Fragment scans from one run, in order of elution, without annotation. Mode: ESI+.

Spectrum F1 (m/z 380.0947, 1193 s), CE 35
m=188.150 i=5
m=251.147 i=100
m=305.107 i=7
m=311.982 i=23

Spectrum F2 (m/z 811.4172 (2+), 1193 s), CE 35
m=665.819 i=11
m=666.464 i=12
m=680.074 i=78
m=681.061 i=15
m=722.640 i=18
m=736.345 i=100
m=737.051 i=82
m=788.165 i=27
m=793.168 i=10
m=801.774 i=10
m=1065.488 i=10
m=1164.547 i=25
m=1165.556 i=18
m=1221.582 i=9

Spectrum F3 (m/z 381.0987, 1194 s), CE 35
m=177.217 i=4
m=189.141 i=4
m=251.078 i=69
m=252.055 i=100
m=306.063 i=11
m=311.947 i=12
m=313.080 i=32

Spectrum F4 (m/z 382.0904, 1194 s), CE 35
m=190.098 i=4
m=251.073 i=14
m=252.160 i=24
m=253.044 i=100
m=307.104 i=9
m=313.928 i=39

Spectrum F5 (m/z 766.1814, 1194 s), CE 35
m=234.279 i=35
m=314.276 i=69
m=375.021 i=37
m=408.218 i=39
m=426.217 i=59
m=553.696 i=94
m=571.420 i=57
m=585.771 i=45
m=589.206 i=42
m=595.459 i=100
m=600.076 i=61
m=734.032 i=99
m=748.255 i=50
m=757.036 i=35

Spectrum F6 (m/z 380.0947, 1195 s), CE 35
m=188.060 i=5
m=251.031 i=100
m=305.088 i=8
m=311.943 i=49

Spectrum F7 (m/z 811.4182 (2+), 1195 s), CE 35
m=666.087 i=22
m=679.888 i=45
m=680.571 i=47
m=722.646 i=18
m=736.315 i=91
m=737.035 i=100
m=788.078 i=28
m=788.896 i=10
m=793.588 i=10
m=801.696 i=11
m=1065.450 i=12
m=1164.533 i=26
m=1165.549 i=19
m=1221.601 i=10

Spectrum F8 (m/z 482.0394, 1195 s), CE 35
m=331.086 i=18
m=378.986 i=7
m=422.778 i=13
m=436.040 i=5
m=440.365 i=12
m=441.051 i=100
m=463.982 i=21

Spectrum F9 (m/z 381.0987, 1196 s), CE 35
m=188.177 i=4
m=251.069 i=70
m=252.064 i=100
m=306.072 i=11
m=311.880 i=21
m=312.919 i=62

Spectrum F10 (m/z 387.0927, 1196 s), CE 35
m=338.914 i=10
m=339.940 i=13
m=349.948 i=4
m=350.940 i=65
m=352.959 i=8
m=354.019 i=74
m=355.073 i=5
m=355.945 i=47
m=368.170 i=11
m=368.852 i=68
m=370.959 i=17
m=371.894 i=100

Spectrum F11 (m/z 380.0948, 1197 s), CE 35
m=188.007 i=5
m=251.033 i=100
m=305.066 i=7
m=311.986 i=74

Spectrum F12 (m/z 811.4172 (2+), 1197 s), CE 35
m=666.052 i=13
m=680.047 i=57
m=681.024 i=11
m=722.625 i=13
m=736.613 i=100
m=737.560 i=16
m=787.851 i=10
m=788.715 i=17
m=793.184 i=7
m=801.702 i=7
m=1065.531 i=7
m=1164.470 i=14
m=1165.536 i=12
m=1221.620 i=7

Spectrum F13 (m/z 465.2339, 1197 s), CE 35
m=135.051 i=11
m=153.143 i=49
m=258.928 i=14
m=295.105 i=56
m=303.195 i=45
m=312.727 i=24
m=333.112 i=25
m=342.221 i=16
m=344.157 i=27
m=419.271 i=18
m=423.767 i=19
m=446.313 i=29
m=447.166 i=100
m=455.824 i=14

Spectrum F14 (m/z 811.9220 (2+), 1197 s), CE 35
m=666.259 i=14
m=680.260 i=45
m=681.022 i=20
m=722.841 i=11
m=736.834 i=100
m=737.586 i=35
m=788.392 i=18
m=789.071 i=9
m=793.635 i=11
m=802.172 i=9
m=1066.526 i=7
m=1164.669 i=8
m=1165.570 i=15
m=1222.610 i=6

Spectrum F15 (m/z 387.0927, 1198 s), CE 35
m=338.999 i=13
m=339.983 i=11
m=350.965 i=70
m=353.075 i=6
m=354.030 i=70
m=354.989 i=5
m=355.970 i=46
m=368.768 i=66
m=371.080 i=16
m=371.954 i=100

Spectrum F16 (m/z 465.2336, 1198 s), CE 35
m=153.117 i=60
m=223.059 i=21
m=225.246 i=16
m=258.915 i=21
m=285.227 i=17
m=294.974 i=100
m=303.241 i=73
m=332.936 i=22
m=342.213 i=15
m=344.127 i=39
m=419.175 i=17
m=429.049 i=14
m=445.158 i=16
m=446.874 i=68

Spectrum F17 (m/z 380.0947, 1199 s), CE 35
m=187.957 i=4
m=251.027 i=89
m=305.043 i=8
m=311.931 i=100

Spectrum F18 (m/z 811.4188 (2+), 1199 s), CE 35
m=666.082 i=20
m=679.833 i=41
m=680.498 i=44
m=722.642 i=22
m=736.337 i=91
m=737.142 i=100
m=788.129 i=28
m=793.626 i=11
m=801.755 i=10
m=1065.459 i=10
m=1164.546 i=27
m=1165.558 i=17
m=1221.465 i=10
m=1222.544 i=6

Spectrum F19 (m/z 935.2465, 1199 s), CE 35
m=518.475 i=35
m=670.011 i=23
m=686.380 i=25
m=700.823 i=23
m=718.432 i=27
m=723.915 i=23
m=836.327 i=65
m=848.550 i=46
m=857.463 i=100
m=859.303 i=23
m=862.631 i=37
m=875.131 i=33
m=898.679 i=32
m=916.977 i=90

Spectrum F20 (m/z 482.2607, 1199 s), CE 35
m=262.914 i=4
m=379.004 i=7
m=392.072 i=26
m=422.863 i=11
m=435.917 i=9
m=440.960 i=100
m=463.389 i=5
m=464.053 i=14

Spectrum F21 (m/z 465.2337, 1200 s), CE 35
m=153.143 i=58
m=194.035 i=27
m=223.177 i=100
m=267.170 i=21
m=285.079 i=22
m=295.066 i=71
m=303.145 i=51
m=312.820 i=20
m=344.125 i=87
m=371.969 i=41
m=390.214 i=23
m=419.053 i=42
m=446.664 i=92
m=447.349 i=58

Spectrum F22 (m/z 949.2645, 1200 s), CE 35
m=339.350 i=72
m=415.501 i=21
m=449.129 i=71
m=554.531 i=43
m=562.982 i=98
m=593.031 i=24
m=605.217 i=31
m=621.201 i=20
m=754.291 i=23
m=786.260 i=25
m=787.103 i=100
m=802.128 i=33
m=838.161 i=30
m=930.786 i=77

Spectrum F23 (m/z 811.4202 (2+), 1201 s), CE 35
m=666.196 i=14
m=680.116 i=48
m=680.989 i=9
m=722.664 i=13
m=736.620 i=100
m=737.585 i=16
m=787.902 i=10
m=788.610 i=12
m=793.642 i=7
m=801.783 i=8
m=1065.457 i=7
m=1164.546 i=17
m=1165.592 i=10
m=1221.568 i=7

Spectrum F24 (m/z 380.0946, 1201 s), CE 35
m=251.079 i=60
m=305.109 i=5
m=311.859 i=100

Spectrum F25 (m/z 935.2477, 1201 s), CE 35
m=323.235 i=16
m=591.300 i=16
m=613.065 i=16
m=686.862 i=66
m=738.467 i=35
m=743.361 i=70
m=768.267 i=17
m=772.750 i=30
m=773.621 i=24
m=861.337 i=43
m=873.290 i=21
m=897.669 i=28
m=917.137 i=100
m=919.546 i=50

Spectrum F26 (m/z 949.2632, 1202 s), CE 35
m=287.187 i=26
m=360.926 i=9
m=398.903 i=15
m=449.034 i=42
m=473.376 i=14
m=563.148 i=100
m=575.416 i=10
m=593.044 i=13
m=611.140 i=14
m=714.738 i=10
m=786.896 i=62
m=913.514 i=13
m=917.299 i=21
m=931.069 i=35

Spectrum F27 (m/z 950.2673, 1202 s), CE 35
m=371.907 i=40
m=381.130 i=46
m=442.007 i=42
m=450.223 i=63
m=497.419 i=39
m=563.288 i=92
m=626.418 i=44
m=656.930 i=42
m=770.284 i=48
m=788.195 i=77
m=802.619 i=77
m=918.414 i=38
m=931.707 i=100
m=932.354 i=66

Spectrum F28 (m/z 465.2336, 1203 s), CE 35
m=194.035 i=12
m=197.208 i=11
m=223.078 i=100
m=243.014 i=18
m=294.982 i=10
m=302.988 i=27
m=333.265 i=7
m=344.135 i=34
m=372.088 i=21
m=390.119 i=20
m=418.870 i=9
m=429.222 i=7
m=446.350 i=6
m=447.180 i=89

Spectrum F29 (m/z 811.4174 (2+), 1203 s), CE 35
m=666.097 i=9
m=680.090 i=50
m=681.015 i=11
m=722.400 i=9
m=723.171 i=7
m=736.583 i=100
m=737.506 i=24
m=787.846 i=12
m=788.642 i=11
m=793.284 i=8
m=801.823 i=7
m=1164.549 i=14
m=1165.538 i=9
m=1221.631 i=7

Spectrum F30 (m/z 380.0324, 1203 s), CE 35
m=251.065 i=52
m=305.049 i=5
m=310.160 i=4
m=311.236 i=17
m=311.953 i=100

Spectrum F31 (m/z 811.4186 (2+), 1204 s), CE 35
m=666.026 i=12
m=679.799 i=27
m=680.529 i=31
m=722.686 i=14
m=736.585 i=100
m=737.483 i=19
m=788.151 i=18
m=793.147 i=7
m=801.760 i=7
m=1065.483 i=7
m=1164.583 i=15
m=1165.592 i=10
m=1221.510 i=7
m=1222.587 i=5

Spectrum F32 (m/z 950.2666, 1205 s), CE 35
m=338.861 i=38
m=431.925 i=23
m=562.962 i=100
m=564.361 i=34
m=702.331 i=21
m=738.393 i=38
m=756.488 i=66
m=783.766 i=22
m=860.298 i=51
m=869.347 i=26
m=890.123 i=21
m=913.727 i=33
m=914.419 i=37
m=932.214 i=92

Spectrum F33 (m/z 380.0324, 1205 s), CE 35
m=251.126 i=39
m=311.858 i=100

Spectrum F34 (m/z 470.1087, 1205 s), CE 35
m=340.074 i=8
m=451.972 i=100

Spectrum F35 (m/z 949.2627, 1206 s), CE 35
m=286.931 i=39
m=449.294 i=34
m=577.217 i=20
m=736.552 i=41
m=787.011 i=100
m=828.924 i=47
m=882.463 i=34
m=895.158 i=44
m=912.282 i=45
m=916.121 i=23
m=924.480 i=37
m=928.511 i=21
m=931.216 i=42
m=932.387 i=51

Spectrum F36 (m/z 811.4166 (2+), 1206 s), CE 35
m=665.805 i=7
m=679.777 i=26
m=680.525 i=26
m=723.098 i=7
m=736.583 i=100
m=737.494 i=21
m=787.903 i=10
m=788.563 i=11
m=793.123 i=7
m=801.737 i=8
m=1065.444 i=7
m=1164.558 i=16
m=1165.585 i=11
m=1221.546 i=7

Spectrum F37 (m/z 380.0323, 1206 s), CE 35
m=251.027 i=35
m=311.284 i=14
m=312.008 i=100

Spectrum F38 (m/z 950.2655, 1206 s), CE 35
m=329.979 i=38
m=418.240 i=34
m=429.306 i=55
m=447.525 i=50
m=508.124 i=40
m=557.383 i=37
m=563.917 i=44
m=597.638 i=40
m=612.369 i=42
m=663.195 i=42
m=709.586 i=36
m=755.288 i=89
m=903.701 i=54
m=932.023 i=100

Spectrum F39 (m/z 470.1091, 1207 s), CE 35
m=340.133 i=6
m=452.013 i=100

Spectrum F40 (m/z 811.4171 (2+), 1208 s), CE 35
m=665.793 i=6
m=666.528 i=8
m=680.112 i=49
m=681.067 i=10
m=722.608 i=13
m=736.596 i=100
m=737.443 i=21
m=788.123 i=18
m=801.723 i=7
m=1065.426 i=7
m=1164.482 i=15
m=1165.537 i=14
m=1166.521 i=6
m=1221.629 i=7

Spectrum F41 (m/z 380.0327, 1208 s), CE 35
m=251.039 i=31
m=311.170 i=11
m=311.975 i=100

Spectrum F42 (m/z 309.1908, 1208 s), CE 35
m=174.976 i=11
m=202.049 i=23
m=203.004 i=26
m=204.088 i=20
m=209.063 i=10
m=244.091 i=36
m=245.068 i=92
m=246.031 i=77
m=266.990 i=36
m=268.008 i=34
m=280.288 i=24
m=281.025 i=100
m=282.079 i=91
m=291.083 i=11

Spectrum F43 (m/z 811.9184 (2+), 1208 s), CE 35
m=666.366 i=10
m=680.010 i=16
m=680.699 i=45
m=722.790 i=11
m=736.846 i=100
m=737.554 i=30
m=788.333 i=13
m=789.017 i=9
m=793.715 i=12
m=802.294 i=8
m=1066.507 i=8
m=1164.655 i=9
m=1165.569 i=16
m=1222.616 i=7

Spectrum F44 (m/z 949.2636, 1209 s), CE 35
m=458.427 i=44
m=548.253 i=82
m=552.539 i=37
m=562.565 i=100
m=563.316 i=75
m=593.220 i=74
m=749.636 i=41
m=752.477 i=36
m=786.584 i=85
m=798.326 i=87
m=830.399 i=46
m=887.005 i=49
m=905.377 i=49
m=917.457 i=77

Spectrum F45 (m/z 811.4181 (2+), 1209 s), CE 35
m=666.096 i=23
m=679.877 i=49
m=680.557 i=46
m=722.724 i=17
m=736.355 i=100
m=737.068 i=97
m=788.135 i=31
m=793.588 i=15
m=801.792 i=12
m=1065.486 i=15
m=1164.532 i=28
m=1165.527 i=17
m=1221.615 i=10
m=1222.631 i=7

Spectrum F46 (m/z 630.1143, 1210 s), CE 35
m=377.975 i=28
m=467.090 i=29
m=479.891 i=12
m=493.892 i=11
m=495.728 i=11
m=523.715 i=100
m=549.010 i=12
m=565.799 i=27
m=580.430 i=10
m=583.780 i=86
m=594.531 i=10
m=611.268 i=24
m=612.334 i=44
m=614.366 i=17

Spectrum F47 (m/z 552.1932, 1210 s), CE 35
m=181.105 i=47
m=209.207 i=6
m=269.086 i=100

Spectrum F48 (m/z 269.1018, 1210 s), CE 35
m=181.132 i=100
m=209.124 i=13
m=237.087 i=8
m=241.084 i=5

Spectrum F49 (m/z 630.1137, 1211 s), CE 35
m=316.058 i=8
m=371.285 i=8
m=378.011 i=14
m=421.918 i=8
m=468.252 i=7
m=475.182 i=6
m=480.029 i=7
m=523.716 i=100
m=565.849 i=43
m=583.140 i=18
m=583.915 i=37
m=593.678 i=6
m=611.301 i=13
m=612.288 i=16

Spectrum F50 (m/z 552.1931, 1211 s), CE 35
m=181.123 i=49
m=209.166 i=6
m=269.069 i=100

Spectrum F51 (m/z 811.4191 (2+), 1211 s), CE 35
m=666.098 i=14
m=680.081 i=55
m=680.979 i=10
m=722.628 i=12
m=736.580 i=100
m=737.505 i=20
m=788.134 i=21
m=793.186 i=6
m=801.654 i=7
m=1065.471 i=7
m=1066.514 i=5
m=1164.527 i=14
m=1165.532 i=13
m=1221.572 i=6

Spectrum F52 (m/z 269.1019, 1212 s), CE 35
m=181.106 i=100
m=209.098 i=15
m=237.148 i=7
m=241.087 i=6

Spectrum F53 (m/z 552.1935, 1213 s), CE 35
m=181.108 i=48
m=209.097 i=6
m=269.055 i=100

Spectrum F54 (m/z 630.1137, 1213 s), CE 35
m=282.919 i=5
m=316.011 i=6
m=378.045 i=38
m=431.960 i=6
m=468.148 i=6
m=480.056 i=7
m=493.815 i=6
m=523.757 i=100
m=549.076 i=6
m=565.807 i=36
m=583.683 i=83
m=585.267 i=10
m=611.272 i=16
m=611.949 i=13

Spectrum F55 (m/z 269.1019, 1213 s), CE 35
m=181.110 i=100
m=209.060 i=14
m=237.085 i=8
m=241.049 i=6

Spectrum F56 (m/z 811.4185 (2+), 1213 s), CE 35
m=666.059 i=13
m=680.063 i=48
m=681.026 i=9
m=722.631 i=14
m=736.601 i=100
m=737.552 i=16
m=788.106 i=17
m=793.221 i=7
m=794.085 i=4
m=1065.529 i=8
m=1066.644 i=5
m=1164.542 i=15
m=1165.540 i=10
m=1221.558 i=5

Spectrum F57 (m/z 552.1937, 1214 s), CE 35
m=181.117 i=44
m=209.050 i=7
m=269.003 i=100

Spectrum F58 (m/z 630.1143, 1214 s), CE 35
m=315.969 i=5
m=378.063 i=25
m=437.911 i=8
m=463.980 i=6
m=479.542 i=6
m=523.801 i=100
m=540.279 i=8
m=556.896 i=6
m=565.829 i=35
m=582.822 i=11
m=583.869 i=58
m=599.779 i=8
m=611.107 i=25
m=612.340 i=12

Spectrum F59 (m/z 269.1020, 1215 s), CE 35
m=181.092 i=100
m=209.033 i=15
m=237.104 i=8
m=241.004 i=6

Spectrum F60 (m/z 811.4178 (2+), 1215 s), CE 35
m=666.055 i=12
m=679.872 i=28
m=680.524 i=25
m=722.694 i=15
m=736.604 i=100
m=737.533 i=15
m=788.124 i=17
m=789.022 i=5
m=793.181 i=7
m=1065.475 i=8
m=1164.531 i=16
m=1165.601 i=8
m=1221.517 i=7
m=1222.560 i=5

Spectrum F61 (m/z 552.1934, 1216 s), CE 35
m=181.118 i=44
m=209.052 i=5
m=269.027 i=100

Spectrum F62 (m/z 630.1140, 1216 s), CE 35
m=378.040 i=27
m=438.095 i=9
m=445.799 i=8
m=463.886 i=9
m=493.858 i=17
m=497.905 i=9
m=523.776 i=100
m=539.709 i=11
m=545.982 i=10
m=548.356 i=16
m=565.841 i=36
m=583.774 i=70
m=611.067 i=17
m=612.734 i=12

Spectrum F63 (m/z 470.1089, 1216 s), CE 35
m=219.202 i=14
m=340.221 i=5
m=341.077 i=8
m=348.135 i=100
m=380.105 i=25
m=452.012 i=64

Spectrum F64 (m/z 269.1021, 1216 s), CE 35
m=181.110 i=100
m=209.039 i=15
m=237.049 i=8
m=241.088 i=5

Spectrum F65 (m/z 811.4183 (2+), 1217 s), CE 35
m=665.824 i=7
m=666.571 i=6
m=680.108 i=45
m=681.093 i=8
m=722.344 i=7
m=723.028 i=7
m=736.567 i=100
m=737.498 i=20
m=788.108 i=18
m=793.145 i=7
m=1065.488 i=9
m=1164.573 i=16
m=1165.561 i=9
m=1221.495 i=8

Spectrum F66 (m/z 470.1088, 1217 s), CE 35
m=219.160 i=12
m=340.919 i=6
m=348.052 i=100
m=380.057 i=17
m=452.089 i=41

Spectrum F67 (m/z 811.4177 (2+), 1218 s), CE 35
m=666.035 i=11
m=679.797 i=25
m=680.569 i=30
m=722.703 i=12
m=736.570 i=100
m=737.526 i=19
m=788.144 i=17
m=789.167 i=5
m=793.609 i=5
m=801.855 i=6
m=1065.472 i=7
m=1164.558 i=16
m=1165.563 i=10
m=1221.556 i=7

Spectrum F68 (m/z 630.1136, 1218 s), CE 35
m=223.220 i=17
m=449.405 i=15
m=523.794 i=100
m=530.258 i=13
m=539.566 i=16
m=555.004 i=20
m=566.014 i=23
m=579.183 i=14
m=581.240 i=12
m=583.720 i=25
m=593.684 i=15
m=594.545 i=16
m=611.162 i=40
m=612.316 i=46

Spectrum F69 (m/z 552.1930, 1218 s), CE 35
m=181.089 i=45
m=209.162 i=5
m=269.053 i=100

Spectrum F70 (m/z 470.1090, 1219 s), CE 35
m=219.066 i=9
m=348.098 i=100
m=380.063 i=10
m=451.970 i=24

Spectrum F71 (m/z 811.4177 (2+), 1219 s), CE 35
m=666.090 i=14
m=680.097 i=50
m=680.914 i=7
m=722.633 i=11
m=736.563 i=100
m=737.529 i=21
m=788.095 i=20
m=789.159 i=6
m=793.161 i=7
m=1065.485 i=6
m=1164.556 i=18
m=1165.549 i=10
m=1221.602 i=7
m=1222.638 i=6

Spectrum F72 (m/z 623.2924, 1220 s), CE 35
m=357.109 i=14
m=379.282 i=23
m=411.238 i=96
m=461.201 i=17
m=549.846 i=22
m=559.104 i=100
m=562.398 i=14
m=576.979 i=14
m=591.348 i=26
m=595.547 i=21
m=604.453 i=53
m=605.282 i=51
m=606.372 i=14
m=607.559 i=15

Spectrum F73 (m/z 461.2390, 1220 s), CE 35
m=212.809 i=7
m=299.070 i=22
m=329.112 i=14
m=353.052 i=4
m=361.927 i=7
m=415.136 i=6
m=416.995 i=12
m=428.207 i=6
m=429.913 i=20
m=437.998 i=6
m=442.924 i=100
m=444.076 i=5
m=445.170 i=19
m=451.913 i=8

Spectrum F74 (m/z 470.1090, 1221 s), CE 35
m=219.143 i=7
m=348.104 i=100
m=380.043 i=7
m=452.031 i=27

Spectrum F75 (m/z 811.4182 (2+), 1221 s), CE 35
m=666.078 i=15
m=679.782 i=22
m=680.550 i=29
m=722.617 i=14
m=727.990 i=5
m=736.598 i=100
m=737.553 i=14
m=788.151 i=17
m=793.574 i=6
m=801.611 i=7
m=1065.509 i=6
m=1164.573 i=17
m=1165.551 i=10
m=1221.527 i=7

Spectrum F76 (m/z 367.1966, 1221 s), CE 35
m=187.052 i=12
m=205.138 i=81
m=221.147 i=19
m=306.985 i=12
m=321.074 i=37
m=326.164 i=17
m=331.376 i=17
m=336.988 i=23
m=348.411 i=38
m=349.252 i=100
m=350.963 i=60
m=352.011 i=37
m=352.916 i=14
m=358.351 i=17

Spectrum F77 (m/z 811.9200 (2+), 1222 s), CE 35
m=666.385 i=16
m=680.232 i=52
m=681.062 i=22
m=723.014 i=15
m=736.793 i=100
m=737.507 i=38
m=788.529 i=25
m=794.106 i=6
m=802.177 i=11
m=1066.537 i=9
m=1164.581 i=8
m=1165.531 i=21
m=1166.587 i=8
m=1222.559 i=9

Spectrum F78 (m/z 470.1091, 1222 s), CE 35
m=219.201 i=7
m=348.091 i=100
m=380.101 i=7
m=451.993 i=29

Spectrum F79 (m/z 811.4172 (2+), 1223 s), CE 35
m=665.797 i=7
m=666.423 i=6
m=680.109 i=46
m=681.064 i=8
m=722.624 i=12
m=736.583 i=100
m=737.434 i=19
m=787.840 i=9
m=788.600 i=11
m=793.244 i=9
m=1065.466 i=7
m=1164.589 i=20
m=1165.569 i=9
m=1221.589 i=7

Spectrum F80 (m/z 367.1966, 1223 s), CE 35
m=187.183 i=19
m=205.058 i=47
m=307.245 i=17
m=313.306 i=20
m=320.930 i=38
m=322.955 i=20
m=325.147 i=20
m=331.044 i=18
m=337.019 i=26
m=349.089 i=100
m=350.160 i=19
m=350.963 i=36
m=351.875 i=45
m=358.137 i=33

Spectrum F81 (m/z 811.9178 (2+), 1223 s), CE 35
m=666.379 i=11
m=679.889 i=9
m=680.546 i=35
m=722.835 i=10
m=736.949 i=100
m=738.024 i=6
m=788.323 i=13
m=789.015 i=7
m=793.685 i=9
m=802.130 i=7
m=1066.501 i=6
m=1164.580 i=6
m=1165.536 i=17
m=1222.474 i=7

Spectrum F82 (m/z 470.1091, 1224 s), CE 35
m=219.128 i=13
m=340.963 i=9
m=348.138 i=100
m=380.108 i=17
m=451.971 i=28

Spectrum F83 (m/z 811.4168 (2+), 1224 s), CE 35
m=666.126 i=21
m=680.069 i=81
m=681.015 i=15
m=722.661 i=23
m=728.051 i=8
m=736.305 i=89
m=737.018 i=100
m=788.155 i=31
m=793.337 i=15
m=801.725 i=7
m=1065.492 i=11
m=1164.471 i=25
m=1165.554 i=16
m=1221.567 i=10

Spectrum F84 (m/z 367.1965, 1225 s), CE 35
m=201.056 i=37
m=205.082 i=48
m=221.243 i=34
m=279.996 i=30
m=306.284 i=40
m=320.928 i=81
m=323.003 i=62
m=324.882 i=48
m=326.125 i=25
m=338.997 i=34
m=349.330 i=100
m=351.020 i=56
m=351.869 i=50
m=358.120 i=49

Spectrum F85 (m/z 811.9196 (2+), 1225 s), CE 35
m=666.291 i=13
m=680.251 i=51
m=681.043 i=22
m=722.856 i=11
m=736.798 i=100
m=737.571 i=44
m=788.421 i=17
m=789.082 i=8
m=793.914 i=6
m=802.212 i=9
m=1066.512 i=7
m=1164.524 i=9
m=1165.549 i=18
m=1222.570 i=8

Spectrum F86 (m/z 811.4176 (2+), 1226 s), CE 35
m=666.499 i=7
m=680.078 i=48
m=681.119 i=11
m=722.389 i=8
m=723.089 i=9
m=736.588 i=100
m=737.464 i=19
m=787.775 i=9
m=788.558 i=13
m=793.160 i=8
m=1065.486 i=7
m=1164.565 i=16
m=1165.562 i=9
m=1221.569 i=8

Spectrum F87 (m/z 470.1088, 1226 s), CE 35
m=219.168 i=23
m=251.119 i=6
m=340.386 i=4
m=341.027 i=16
m=348.116 i=100
m=380.107 i=35
m=451.988 i=20

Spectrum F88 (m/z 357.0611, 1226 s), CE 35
m=325.037 i=12
m=339.013 i=100
m=340.992 i=13

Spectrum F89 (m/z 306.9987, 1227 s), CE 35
m=261.187 i=5
m=265.853 i=100
m=283.068 i=8
m=289.205 i=6

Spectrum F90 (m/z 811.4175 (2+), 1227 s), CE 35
m=665.846 i=15
m=666.628 i=11
m=680.083 i=85
m=681.101 i=14
m=722.349 i=11
m=722.982 i=14
m=727.715 i=9
m=736.379 i=100
m=737.087 i=96
m=788.166 i=29
m=793.165 i=10
m=1065.448 i=11
m=1164.544 i=25
m=1165.532 i=17

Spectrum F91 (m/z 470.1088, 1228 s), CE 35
m=219.095 i=22
m=251.078 i=6
m=340.834 i=20
m=348.087 i=100
m=380.063 i=36
m=452.038 i=15

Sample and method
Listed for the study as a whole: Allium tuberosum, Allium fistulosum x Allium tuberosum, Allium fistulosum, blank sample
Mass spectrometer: LTQ-FT (Thermo Fisher Scientific)
Sample: tissue: leaf; organism: Allium tuberosum; cultivar: Kinumidori
Study: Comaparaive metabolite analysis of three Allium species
